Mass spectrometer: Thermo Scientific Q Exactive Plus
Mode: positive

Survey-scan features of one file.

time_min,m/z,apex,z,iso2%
1.27,172.0968,7.9e5,-,-
1.27,504.1915,7.8e5,-,-
1.27,398.1654,7.5e5,-,-
1.27,236.1127,7.5e5,-,-
1.27,290.1343,7.2e5,-,-
1.27,289.0915,6.7e5,-,-
1.27,131.0450,6.3e5,-,-
1.27,296.0988,6.1e5,-,-
1.27,246.1085,5.9e5,-,-
1.27,236.1491,5.7e5,-,-
1.27,151.0555,5.6e5,-,-
1.27,292.1027,5.4e5,-,-
1.27,146.1305,5.3e5,-,-
1.27,228.0980,5.2e5,-,-
1.27,111.0440,5.2e5,-,-
1.28,286.0966,4.3e6,-,-
1.28,102.0549,4.0e6,-,-
1.28,274.0920,3.8e6,-,-
1.28,564.2128,3.5e6,1,-
1.28,215.1391,3.4e6,-,-
1.28,86.0965,3.2e6,-,-
1.28,162.0583,3.1e6,1,-
1.28,186.0760,3.1e6,-,-
1.28,213.1232,2.8e6,-,-
1.28,245.1496,2.5e6,-,-
1.28,241.1546,2.5e6,1,-
1.28,244.0816,2.3e6,-,-
1.28,138.0429,2.3e6,-,-
1.28,245.0768,2.2e6,-,-
1.28,353.1375,2.1e6,-,-
1.28,273.1443,1.6e6,-,-
1.28,367.1232,1.4e6,-,-
1.28,176.0917,1.4e6,-,-
1.28,162.0760,1.4e6,-,-
1.28,195.1127,1.3e6,-,-
1.28,246.0971,1.3e6,-,-
1.28,164.0739,1.3e6,-,-
1.28,176.0554,1.1e6,-,-
1.28,215.1027,1.0e6,-,-
1.28,140.0341,9.9e5,-,-
1.28,275.1237,9.6e5,-,-
1.28,158.0812,9.6e5,-,-
1.28,109.0284,9.0e5,-,-
1.28,255.1338,8.8e5,-,-
1.28,174.1125,8.7e5,-,-
1.28,258.1084,8.7e5,-,-
1.28,491.2465,8.7e5,-,-
1.28,240.0866,8.4e5,-,-
1.28,226.0711,7.5e5,-,-
1.28,178.0532,7.5e5,-,-
1.28,277.1756,7.3e5,-,-
1.28,110.0599,6.8e5,-,-
1.28,103.0389,6.8e5,-,-
1.28,529.1753,6.5e5,-,-
1.28,114.0548,6.5e5,-,-
1.28,351.1758,6.3e5,-,-
1.28,202.1800,6.3e5,-,-
1.28,232.1180,6.0e5,-,-
1.28,106.0486,6.0e5,-,-
1.28,282.1194,5.9e5,-,-
1.28,294.1183,5.8e5,-,-
1.28,160.0968,5.8e5,-,-
1.28,259.1287,5.5e5,-,-
1.28,107.0701,5.3e5,-,-
1.29,188.1155,8.8e5,-,-
1.29,121.0508,7.9e5,-,-
1.30,130.0498,4.1e6,1,-
1.32,172.0604,8.8e5,-,-
1.33,371.1444,2.5e6,1,-
1.33,728.2596,9.6e5,1,12
1.33,385.1600,8.1e5,1,-
1.33,506.1860,8.0e5,1,-
1.33,269.1606,6.8e5,-,-
1.33,260.1967,6.1e5,-,-
1.34,318.1194,4.1e6,1,-
1.34,233.1131,9.9e5,-,-
1.36,95.0491,3.0e6,1,-
1.36,363.1547,2.6e6,1,-
1.36,268.1039,1.6e6,1,-
1.36,233.1495,1.1e6,-,-
1.36,107.0490,8.0e5,-,-
1.36,183.0783,7.1e5,-,-
1.37,195.1226,2.0e6,-,-
1.37,205.1183,1.8e6,1,-
1.37,240.1804,1.3e6,1,-
1.38,88.0757,2.6e6,-,-
1.38,98.5120,2.0e6,-,-
1.38,272.1239,5.7e5,-,-
1.39,260.1604,6.8e5,1,-
1.39,240.0866,5.8e5,-,-
1.41,142.1227,6.2e5,-,-
1.42,232.1291,9.8e5,-,-
1.45,189.1233,4.0e6,1,-
1.45,88.0757,2.6e6,-,-
1.45,226.1549,1.3e6,1,-
1.45,246.1448,1.0e6,1,-
1.45,262.0379,7.9e5,-,-
1.46,294.1181,1.8e6,1,-
1.46,276.1077,1.1e6,1,-
1.47,132.0965,3.2e6,-,-
